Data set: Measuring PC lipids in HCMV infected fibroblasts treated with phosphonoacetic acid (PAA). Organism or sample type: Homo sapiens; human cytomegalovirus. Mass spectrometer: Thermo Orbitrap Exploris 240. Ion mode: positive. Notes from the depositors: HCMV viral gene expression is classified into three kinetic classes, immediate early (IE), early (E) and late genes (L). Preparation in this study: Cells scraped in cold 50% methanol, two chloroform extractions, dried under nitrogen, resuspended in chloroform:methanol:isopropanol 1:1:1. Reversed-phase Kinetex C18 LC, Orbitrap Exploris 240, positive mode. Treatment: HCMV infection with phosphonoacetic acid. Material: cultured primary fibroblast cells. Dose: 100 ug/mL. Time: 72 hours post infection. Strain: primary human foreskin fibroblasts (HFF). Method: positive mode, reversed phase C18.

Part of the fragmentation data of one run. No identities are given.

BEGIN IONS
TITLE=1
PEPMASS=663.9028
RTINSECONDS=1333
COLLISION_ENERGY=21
607.392 100
551.326 100
495.265 92
496.269 35
608.395 32
552.332 31
120.003 19
185.156 17
254.291 16
496.312 16
460.488 15
END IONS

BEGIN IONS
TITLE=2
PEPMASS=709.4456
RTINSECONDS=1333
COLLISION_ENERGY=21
709.445 100
221.139 12
353.082 12
156.877 10
185.107 10
174.810 10
244.088 10
END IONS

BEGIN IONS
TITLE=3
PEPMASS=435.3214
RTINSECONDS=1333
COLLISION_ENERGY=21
301.144 100
168.814 87
257.917 85
169.877 84
237.234 82
97.117 77
117.076 76
180.856 74
263.876 66
END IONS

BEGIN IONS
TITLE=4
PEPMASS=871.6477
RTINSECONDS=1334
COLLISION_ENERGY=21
209.201 100
847.953 24
123.990 23
116.904 22
237.253 22
742.667 20
603.286 20
END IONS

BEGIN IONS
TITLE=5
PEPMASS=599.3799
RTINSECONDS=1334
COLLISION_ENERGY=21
599.380 100
133.086 37
177.112 31
590.866 13
527.487 10
228.951 10
436.734 9
560.743 9
436.688 8
END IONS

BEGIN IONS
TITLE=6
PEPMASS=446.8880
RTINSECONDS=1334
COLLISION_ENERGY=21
174.938 100
149.024 59
197.086 54
197.211 52
74.978 49
END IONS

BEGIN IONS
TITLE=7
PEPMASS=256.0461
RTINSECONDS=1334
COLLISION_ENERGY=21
256.046 100
194.009 59
120.003 17
125.107 6
207.186 4
END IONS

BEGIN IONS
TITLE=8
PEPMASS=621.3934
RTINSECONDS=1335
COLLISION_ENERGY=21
621.395 100
133.086 24
612.884 9
504.867 7
441.895 7
239.095 7
195.817 6
300.047 6
END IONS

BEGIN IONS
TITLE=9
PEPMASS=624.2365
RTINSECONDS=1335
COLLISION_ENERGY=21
624.236 100
221.084 67
295.103 51
408.059 42
241.764 39
194.978 38
104.965 37
246.923 35
END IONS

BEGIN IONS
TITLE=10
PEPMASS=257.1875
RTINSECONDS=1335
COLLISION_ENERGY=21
257.188 100
195.013 4
212.003 2
77.876 2
END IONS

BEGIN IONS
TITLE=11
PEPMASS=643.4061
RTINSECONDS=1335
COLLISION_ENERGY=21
643.407 100
635.396 14
221.138 9
177.113 8
255.910 7
139.161 7
153.078 6
249.066 6
END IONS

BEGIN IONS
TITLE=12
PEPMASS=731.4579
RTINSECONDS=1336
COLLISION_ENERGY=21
731.459 100
658.106 19
624.982 16
END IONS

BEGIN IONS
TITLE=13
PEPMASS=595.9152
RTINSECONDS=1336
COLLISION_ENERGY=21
120.003 100
264.804 56
488.198 55
260.738 54
277.030 52
END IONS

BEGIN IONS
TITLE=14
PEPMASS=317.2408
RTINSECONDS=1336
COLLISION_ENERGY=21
102.128 100
120.003 82
180.895 39
189.775 33
262.893 31
73.086 30
END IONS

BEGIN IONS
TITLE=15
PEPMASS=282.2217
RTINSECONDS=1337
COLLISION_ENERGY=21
282.221 100
90.977 16
145.917 12
149.839 12
167.837 12
65.018 12
178.789 12
END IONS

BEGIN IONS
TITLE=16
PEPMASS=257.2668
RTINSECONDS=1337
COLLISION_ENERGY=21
257.267 100
202.078 16
195.013 5
196.005 3
240.895 3
143.104 2
50.951 2
51.078 2
END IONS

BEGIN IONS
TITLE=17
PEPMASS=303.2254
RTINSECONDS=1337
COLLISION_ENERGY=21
102.128 100
203.085 40
269.872 23
174.830 22
114.970 22
257.712 20
97.992 19
119.061 19
END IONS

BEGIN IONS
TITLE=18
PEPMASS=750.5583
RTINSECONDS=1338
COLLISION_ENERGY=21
88.112 100
750.557 75
319.689 11
498.604 11
223.066 11
563.208 11
135.876 10
END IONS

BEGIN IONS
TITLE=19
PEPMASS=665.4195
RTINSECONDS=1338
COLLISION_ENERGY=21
665.418 100
202.078 73
177.112 13
623.349 11
203.083 11
661.213 10
175.817 10
171.932 10
153.898 9
138.003 9
END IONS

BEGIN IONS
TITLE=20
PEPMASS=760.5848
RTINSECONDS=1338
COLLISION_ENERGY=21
760.583 100
184.073 73
301.059 18
300.062 17
299.061 17
149.045 16
281.051 16
431.087 15
221.085 14
357.067 13
203.086 13
429.088 11
417.033 11
359.029 11
356.069 10
283.048 9
167.055 9
282.051 9
END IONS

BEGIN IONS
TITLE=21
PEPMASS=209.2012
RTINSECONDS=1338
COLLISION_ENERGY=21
209.201 100
149.023 2
END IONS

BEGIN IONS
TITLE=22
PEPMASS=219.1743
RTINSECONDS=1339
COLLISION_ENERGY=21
219.174 100
171.915 4
56.912 4
57.009 4
121.067 4
END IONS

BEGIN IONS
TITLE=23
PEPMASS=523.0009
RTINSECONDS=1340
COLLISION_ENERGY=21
517.661 100
172.136 74
194.184 72
184.884 68
198.042 65
END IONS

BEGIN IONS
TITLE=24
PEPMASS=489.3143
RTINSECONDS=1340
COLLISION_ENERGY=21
489.316 100
433.253 36
254.116 27
133.085 24
146.885 21
END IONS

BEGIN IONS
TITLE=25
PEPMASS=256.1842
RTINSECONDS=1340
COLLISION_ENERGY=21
256.184 100
194.009 10
120.003 1
125.108 1
END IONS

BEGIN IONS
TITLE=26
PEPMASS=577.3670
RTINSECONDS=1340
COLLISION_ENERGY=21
577.368 100
177.112 18
133.086 13
522.510 11
321.844 11
362.954 10
END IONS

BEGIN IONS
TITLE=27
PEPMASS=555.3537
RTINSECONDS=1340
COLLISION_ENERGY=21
555.354 100
133.086 51
199.126 18
409.945 16
424.450 16
END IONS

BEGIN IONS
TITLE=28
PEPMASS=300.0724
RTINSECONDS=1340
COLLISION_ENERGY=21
300.073 100
194.009 70
164.921 32
50.925 12
END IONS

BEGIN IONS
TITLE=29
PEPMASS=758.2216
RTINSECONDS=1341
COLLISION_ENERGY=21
758.221 100
299.062 33
184.073 15
359.029 13
415.037 13
281.050 12
429.087 12
355.069 12
503.107 12
149.045 10
221.085 8
225.043 7
341.017 6
202.090 5
239.095 4
458.443 3
344.976 3
357.422 3
END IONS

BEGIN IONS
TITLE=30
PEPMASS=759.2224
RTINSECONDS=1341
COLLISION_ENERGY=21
759.222 100
184.073 34
299.062 18
359.029 10
281.051 8
430.087 8
355.070 8
300.060 7
416.037 6
429.089 6
360.027 6
149.045 5
167.055 5
341.017 5
504.107 5
356.071 4
282.052 4
363.936 4
END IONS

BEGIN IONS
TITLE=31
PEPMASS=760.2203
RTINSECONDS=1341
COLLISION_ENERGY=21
760.221 100
184.073 76
299.062 19
301.060 9
149.045 8
505.107 8
355.070 8
300.061 7
281.052 7
221.084 6
417.038 6
431.086 5
341.018 5
591.090 5
225.043 5
503.106 5
364.978 4
93.094 4
END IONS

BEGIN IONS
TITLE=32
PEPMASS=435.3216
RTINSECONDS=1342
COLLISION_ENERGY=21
173.994 100
435.324 90
321.842 88
377.975 86
411.221 85
231.877 83
326.133 81
END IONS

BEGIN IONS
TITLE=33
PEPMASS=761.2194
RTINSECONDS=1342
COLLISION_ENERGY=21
184.073 100
761.221 17
185.077 5
END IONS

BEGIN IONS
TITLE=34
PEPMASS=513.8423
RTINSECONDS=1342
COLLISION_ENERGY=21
270.956 100
71.006 91
196.213 85
63.070 80
153.895 78
END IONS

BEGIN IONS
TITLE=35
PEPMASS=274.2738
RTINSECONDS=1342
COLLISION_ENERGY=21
274.274 100
211.851 7
181.938 6
END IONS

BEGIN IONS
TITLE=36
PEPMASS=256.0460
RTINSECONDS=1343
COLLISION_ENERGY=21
256.046 100
194.009 63
120.003 6
125.107 5
157.080 4
END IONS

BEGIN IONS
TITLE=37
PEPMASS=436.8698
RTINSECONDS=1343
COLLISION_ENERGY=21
203.086 100
164.921 86
436.872 35
300.895 35
215.857 23
210.038 23
147.186 22
160.979 20
103.902 19
124.167 17
END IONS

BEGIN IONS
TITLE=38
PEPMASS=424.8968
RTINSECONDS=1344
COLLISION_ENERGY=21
158.964 100
424.897 84
288.922 61
134.967 54
END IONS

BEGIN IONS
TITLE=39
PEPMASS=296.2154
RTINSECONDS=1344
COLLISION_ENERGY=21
296.216 100
207.186 45
125.107 21
90.977 3
END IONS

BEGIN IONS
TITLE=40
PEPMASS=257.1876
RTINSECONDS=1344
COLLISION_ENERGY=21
257.188 100
195.012 7
196.005 2
207.948 2
86.063 2
194.009 2
50.047 2
END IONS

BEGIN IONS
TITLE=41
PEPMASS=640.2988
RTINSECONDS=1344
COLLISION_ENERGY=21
202.077 100
164.921 14
160.137 12
229.252 12
203.085 11
99.040 11
END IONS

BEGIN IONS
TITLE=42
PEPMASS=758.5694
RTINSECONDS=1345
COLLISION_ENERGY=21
758.568 100
184.073 77
299.061 64
359.029 34
415.037 29
503.107 27
202.077 25
281.051 23
355.069 23
429.088 22
239.095 18
167.055 17
221.084 12
149.045 11
341.018 11
360.028 9
300.062 8
225.044 8
END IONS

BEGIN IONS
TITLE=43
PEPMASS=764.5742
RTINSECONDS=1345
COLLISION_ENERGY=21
102.128 100
202.078 51
764.580 35
203.082 12
285.932 8
690.156 8
126.153 8
676.527 8
348.205 7
161.815 7
242.908 7
END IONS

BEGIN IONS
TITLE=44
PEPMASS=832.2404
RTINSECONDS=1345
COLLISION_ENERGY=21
832.238 100
355.070 53
299.062 17
221.084 12
356.071 9
184.074 8
149.045 7
281.051 7
415.036 7
236.235 6
359.027 6
239.096 6
523.324 5
153.926 5
120.964 5
289.887 5
686.243 5
179.167 5
END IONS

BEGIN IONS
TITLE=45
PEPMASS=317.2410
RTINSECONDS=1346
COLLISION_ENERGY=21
102.128 100
120.003 37
203.085 30
180.895 26
302.891 25
58.995 22
74.947 21
296.194 20
END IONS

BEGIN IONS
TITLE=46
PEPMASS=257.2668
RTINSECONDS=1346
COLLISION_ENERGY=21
257.267 100
195.013 4
194.010 3
203.085 3
64.977 3
155.090 3
END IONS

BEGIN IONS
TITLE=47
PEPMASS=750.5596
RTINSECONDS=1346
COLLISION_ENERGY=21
88.112 100
750.557 86
540.542 15
187.164 14
585.378 14
163.070 14
669.735 13
668.090 12
END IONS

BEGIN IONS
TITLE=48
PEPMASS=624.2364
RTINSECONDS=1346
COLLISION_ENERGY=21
202.077 100
624.238 42
295.103 22
85.085 16
203.086 16
554.891 16
82.967 14
566.148 14
340.774 14
193.990 14
203.776 13
247.159 13
406.198 13
195.775 13
END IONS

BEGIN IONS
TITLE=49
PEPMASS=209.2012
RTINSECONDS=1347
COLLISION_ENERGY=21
209.201 100
149.023 2
135.080 1
83.897 1
124.029 1
132.914 1
164.885 1
END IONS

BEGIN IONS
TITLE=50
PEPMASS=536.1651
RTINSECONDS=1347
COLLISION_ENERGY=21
536.161 100
274.259 58
125.157 48
259.126 46
314.248 44
299.063 44
238.820 41
END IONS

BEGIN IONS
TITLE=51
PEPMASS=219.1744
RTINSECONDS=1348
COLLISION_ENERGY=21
219.174 100
93.914 4
103.920 4
64.991 4
75.093 3
END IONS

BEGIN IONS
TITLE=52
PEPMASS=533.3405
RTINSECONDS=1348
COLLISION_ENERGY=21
533.340 100
89.060 75
274.746 52
63.992 51
301.245 50
180.847 49
END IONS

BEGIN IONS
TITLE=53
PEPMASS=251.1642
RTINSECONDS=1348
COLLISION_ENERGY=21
251.164 100
98.984 12
218.188 11
197.782 11
111.145 10
174.998 10
73.000 10
134.089 9
END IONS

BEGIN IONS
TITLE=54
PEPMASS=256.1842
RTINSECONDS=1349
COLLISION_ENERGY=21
256.184 100
194.009 11
125.107 1
174.106 1
195.013 1
50.005 1
90.987 1
END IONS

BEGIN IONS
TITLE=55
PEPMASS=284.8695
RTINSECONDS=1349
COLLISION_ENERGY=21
164.920 100
284.870 35
159.013 10
67.082 8
118.124 8
142.130 8
234.115 8
250.164 8
END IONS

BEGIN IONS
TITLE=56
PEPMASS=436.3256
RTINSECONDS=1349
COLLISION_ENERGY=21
164.921 100
300.896 32
145.099 25
148.164 22
97.129 21
END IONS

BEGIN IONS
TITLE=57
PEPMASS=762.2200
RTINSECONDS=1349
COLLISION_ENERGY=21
184.073 100
762.221 79
577.519 42
460.379 16
301.060 16
423.224 15
651.268 15
244.107 15
92.060 14
326.116 14
485.474 13
357.008 12
104.081 12
178.135 12
END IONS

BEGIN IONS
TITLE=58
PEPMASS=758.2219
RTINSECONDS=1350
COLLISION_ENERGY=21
758.222 100
299.062 31
359.029 13
415.037 12
184.073 12
503.106 12
281.051 11
429.088 10
355.070 8
149.045 7
167.056 7
225.043 6
239.095 5
221.085 5
344.977 4
341.020 3
81.948 3
93.919 3
END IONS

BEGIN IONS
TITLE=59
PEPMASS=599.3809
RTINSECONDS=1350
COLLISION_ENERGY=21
203.085 100
599.377 80
135.985 18
135.992 18
287.153 18
523.784 17
END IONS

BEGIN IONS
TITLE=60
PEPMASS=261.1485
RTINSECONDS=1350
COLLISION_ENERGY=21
87.942 100
157.116 95
65.088 94
98.855 93
186.790 90
131.111 89
END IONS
